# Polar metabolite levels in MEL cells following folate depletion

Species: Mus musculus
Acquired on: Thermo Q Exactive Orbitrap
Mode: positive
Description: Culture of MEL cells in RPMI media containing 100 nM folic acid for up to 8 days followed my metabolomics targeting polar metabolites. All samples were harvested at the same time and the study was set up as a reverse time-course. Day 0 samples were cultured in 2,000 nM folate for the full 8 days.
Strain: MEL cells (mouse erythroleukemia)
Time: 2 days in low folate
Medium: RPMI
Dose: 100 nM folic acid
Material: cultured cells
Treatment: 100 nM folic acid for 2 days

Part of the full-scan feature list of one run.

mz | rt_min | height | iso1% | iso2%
388.030 | 10.83 | 2.1e5 | - | -
214.180 | 10.83 | 1.7e5 | - | -
380.131 | 10.83 | 1.5e5 | 7 | -
316.960 | 10.83 | 1.0e5 | - | -
246.133 | 10.83 | 7.7e4 | - | -
298.992 | 10.83 | 7.5e4 | - | -
171.005 | 10.86 | 2.3e5 | - | -
706.082 | 10.86 | 2.1e5 | - | -
854.121 | 10.86 | 2.0e5 | - | -
617.822 | 10.86 | 2.0e5 | 52 | -
318.129 | 10.86 | 1.2e5 | - | -
252.144 | 10.86 | 8.4e4 | - | -
631.148 | 10.86 | 8.3e4 | - | -
228.232 | 10.86 | 8.0e4 | - | -
302.063 | 10.88 | 7.0e4 | - | -
260.196 | 10.90 | 7.4e5 | 12 | -
210.076 | 10.90 | 2.8e5 | - | -
136.931 | 10.90 | 2.7e5 | - | -
618.198 | 10.90 | 2.5e5 | - | -
725.925 | 10.90 | 2.3e5 | - | -
741.903 | 10.90 | 1.9e5 | - | -
746.097 | 10.90 | 1.8e5 | - | -
184.082 | 10.90 | 1.6e5 | - | -
313.029 | 10.90 | 1.5e5 | - | -
198.076 | 10.90 | 1.1e5 | - | -
243.133 | 10.90 | 1.1e5 | - | -
445.104 | 10.90 | 9.3e4 | - | -
241.154 | 10.90 | 8.9e4 | - | -
270.952 | 10.90 | 8.0e4 | - | -
127.039 | 10.90 | 7.5e4 | - | -
288.253 | 10.90 | 7.4e4 | - | -
256.175 | 10.90 | 7.3e4 | - | -
350.072 | 10.90 | 6.8e4 | - | -
397.164 | 10.90 | 6.8e4 | - | -
508.019 | 10.94 | 7.7e5 | - | -
177.957 | 10.94 | 5.6e5 | - | -
218.984 | 10.94 | 5.5e5 | - | -
214.002 | 10.94 | 2.6e5 | - | -
663.993 | 10.94 | 2.2e5 | - | -
225.015 | 10.94 | 2.2e5 | - | -
389.130 | 10.94 | 1.6e5 | - | -
195.968 | 10.94 | 1.4e5 | - | -
152.070 | 10.94 | 1.4e5 | - | -
419.105 | 10.94 | 1.1e5 | - | -
761.586 | 10.94 | 9.8e4 | - | -
492.241 | 10.94 | 9.5e4 | - | -
140.996 | 10.94 | 9.0e4 | - | -
613.157 | 10.94 | 7.2e4 | - | -
444.101 | 10.96 | 5.5e5 | - | -
428.106 | 10.96 | 2.7e5 | - | -
442.085 | 10.96 | 2.1e5 | - | -
290.063 | 10.96 | 1.2e5 | - | -
340.009 | 10.96 | 1.1e5 | - | -
643.926 | 10.98 | 6.8e5 | 14 | -
139.018 | 10.98 | 5.2e5 | - | -
551.952 | 10.98 | 3.2e5 | - | -
553.060 | 10.98 | 2.6e5 | - | -
768.030 | 10.98 | 2.4e5 | - | -
447.066 | 10.98 | 2.3e5 | - | -
567.969 | 10.98 | 2.3e5 | - | -
563.959 | 10.98 | 1.9e5 | - | -
198.097 | 10.98 | 1.7e5 | - | -
255.028 | 10.98 | 1.6e5 | - | -
432.129 | 10.98 | 1.6e5 | - | -
798.042 | 10.98 | 1.2e5 | - | -
126.999 | 10.98 | 1.0e5 | - | -
618.448 | 10.98 | 9.5e4 | - | -
182.023 | 10.98 | 9.2e4 | - | -
318.081 | 10.98 | 9.1e4 | - | -
336.104 | 10.98 | 8.2e4 | - | -
507.703 | 10.98 | 7.6e4 | - | -
525.029 | 11.00 | 3.1e5 | - | -
262.139 | 11.00 | 1.3e5 | - | -
301.070 | 11.00 | 1.1e5 | - | -
546.998 | 11.02 | 9.1e5 | 26 | 14
230.042 | 11.02 | 7.7e5 | - | -
560.924 | 11.02 | 6.0e5 | - | -
260.044 | 11.02 | 4.2e5 | - | -
219.005 | 11.02 | 3.4e5 | - | -
710.034 | 11.02 | 3.3e5 | - | -
601.952 | 11.02 | 3.1e5 | - | -
123.040 | 11.02 | 2.6e5 | - | -
567.931 | 11.02 | 2.4e5 | - | -
726.012 | 11.02 | 2.0e5 | - | -
935.031 | 11.02 | 1.2e5 | - | -
277.199 | 11.02 | 1.2e5 | - | -
130.933 | 11.02 | 1.0e5 | - | -
508.307 | 11.02 | 9.3e4 | - | -
533.999 | 11.02 | 9.1e4 | - | -
649.971 | 11.02 | 8.6e4 | - | -
212.087 | 11.02 | 8.5e4 | - | -
316.993 | 11.02 | 8.0e4 | - | -
112.967 | 11.02 | 7.8e4 | - | -
203.052 | 11.02 | 7.5e4 | - | -
338.341 | 11.05 | 8.0e5 | 26 | -
237.015 | 11.05 | 3.5e5 | - | -
230.065 | 11.05 | 3.3e5 | - | -
291.047 | 11.05 | 3.3e5 | - | -
184.064 | 11.05 | 1.5e5 | - | -
463.097 | 11.05 | 1.4e5 | - | -
293.991 | 11.05 | 1.0e5 | - | -
227.115 | 11.05 | 9.8e4 | - | -
198.112 | 11.05 | 9.2e4 | - | -
82.014 | 11.05 | 8.6e4 | - | -
349.197 | 11.05 | 8.5e4 | - | -
370.098 | 11.05 | 8.2e4 | - | -
267.195 | 11.05 | 6.8e4 | - | -
450.018 | 11.07 | 1.2e5 | - | -
269.053 | 11.07 | 1.2e5 | - | -
794.058 | 11.09 | 5.6e5 | - | -
194.084 | 11.09 | 3.7e5 | - | -
419.036 | 11.09 | 2.1e5 | - | -
244.190 | 11.09 | 2.0e5 | - | -
366.036 | 11.09 | 1.7e5 | - | -
816.028 | 11.09 | 1.1e5 | - | -
573.119 | 11.09 | 9.2e4 | - | -
153.066 | 11.09 | 7.5e4 | - | -
276.155 | 11.11 | 2.7e5 | 4 | -
304.161 | 11.11 | 2.1e5 | - | -
346.124 | 11.13 | 8.7e5 | 15 | -
228.195 | 11.13 | 7.7e5 | 15 | -
205.082 | 11.13 | 7.6e5 | - | -
239.139 | 11.13 | 5.4e5 | - | -
309.045 | 11.13 | 4.6e5 | 12 | -
279.159 | 11.13 | 2.8e5 | - | -
186.016 | 11.13 | 2.5e5 | - | -
423.117 | 11.13 | 2.4e5 | 19 | -
247.093 | 11.13 | 2.2e5 | - | -
912.003 | 11.13 | 1.4e5 | - | -
344.085 | 11.13 | 8.9e4 | - | -
313.175 | 11.13 | 8.3e4 | - | -
347.167 | 11.15 | 1.8e5 | - | -
359.084 | 11.15 | 1.0e5 | - | -
328.019 | 11.17 | 6.1e5 | 6 | -
567.061 | 11.17 | 3.6e5 | - | -
441.110 | 11.17 | 3.3e5 | 21 | 5
97.029 | 11.17 | 2.2e5 | - | -
176.037 | 11.17 | 2.1e5 | - | -
426.991 | 11.17 | 1.6e5 | 7 | -
605.009 | 11.17 | 1.6e5 | - | -
426.090 | 11.17 | 1.5e5 | - | -
286.079 | 11.17 | 1.5e5 | - | -
200.932 | 11.17 | 1.2e5 | - | -
685.944 | 11.17 | 9.7e4 | - | -
708.254 | 11.17 | 9.5e4 | - | -
853.117 | 11.17 | 8.2e4 | - | -
582.952 | 11.17 | 7.8e4 | - | -
178.950 | 11.21 | 7.4e5 | - | -
274.014 | 11.21 | 2.2e5 | - | -
213.016 | 11.21 | 2.0e5 | - | -
332.974 | 11.21 | 1.3e5 | - | -
319.113 | 11.22 | 3.7e5 | - | -
364.171 | 11.22 | 2.7e5 | - | -
258.073 | 11.22 | 1.1e5 | - | -
274.971 | 11.22 | 6.9e4 | - | -
589.044 | 11.24 | 6.2e5 | 19 | -
344.108 | 11.24 | 3.1e5 | 13 | -
119.089 | 11.24 | 2.9e5 | - | -
431.384 | 11.24 | 1.4e5 | - | -
319.160 | 11.24 | 1.0e5 | - | -
611.025 | 11.24 | 9.7e4 | - | -
809.010 | 11.24 | 9.0e4 | - | -
487.106 | 11.24 | 7.7e4 | - | -
246.133 | 11.24 | 7.5e4 | - | -
568.065 | 11.24 | 7.1e4 | - | -
428.106 | 11.28 | 8.5e5 | 12 | -
372.544 | 11.28 | 5.2e5 | 26 | -
128.107 | 11.28 | 3.7e5 | - | -
308.065 | 11.28 | 3.0e5 | 5 | -
226.180 | 11.28 | 2.2e5 | - | -
200.164 | 11.28 | 2.0e5 | - | -
173.056 | 11.28 | 1.2e5 | - | -
226.055 | 11.28 | 1.0e5 | - | -
708.512 | 11.28 | 8.7e4 | - | -
366.096 | 11.28 | 8.6e4 | - | -
164.128 | 11.28 | 8.0e4 | - | -
182.165 | 11.28 | 7.6e4 | - | -
252.992 | 11.28 | 7.0e4 | - | -
303.047 | 11.32 | 4.6e5 | 9 | -
350.155 | 11.32 | 4.5e5 | 16 | -
364.065 | 11.32 | 1.6e5 | - | -
369.080 | 11.32 | 1.3e5 | - | -
321.057 | 11.32 | 1.2e5 | - | -
172.060 | 11.32 | 1.1e5 | - | -
253.102 | 11.32 | 9.4e4 | - | -
300.201 | 11.32 | 9.0e4 | - | -
428.275 | 11.32 | 8.5e4 | - | -
203.139 | 11.32 | 8.0e4 | - | -
213.048 | 11.32 | 7.0e4 | - | -
320.073 | 11.34 | 1.9e5 | - | -
305.097 | 11.36 | 4.7e5 | 7 | -
134.045 | 11.36 | 1.4e5 | - | -
327.079 | 11.36 | 1.0e5 | - | -
437.133 | 11.36 | 9.6e4 | - | -
451.095 | 11.36 | 7.6e4 | - | -
109.028 | 11.40 | 7.8e4 | - | -
366.069 | 11.42 | 4.5e5 | 11 | -
333.057 | 11.42 | 3.6e5 | - | -
521.066 | 11.42 | 2.7e5 | 20 | -
306.094 | 11.42 | 2.3e5 | - | -
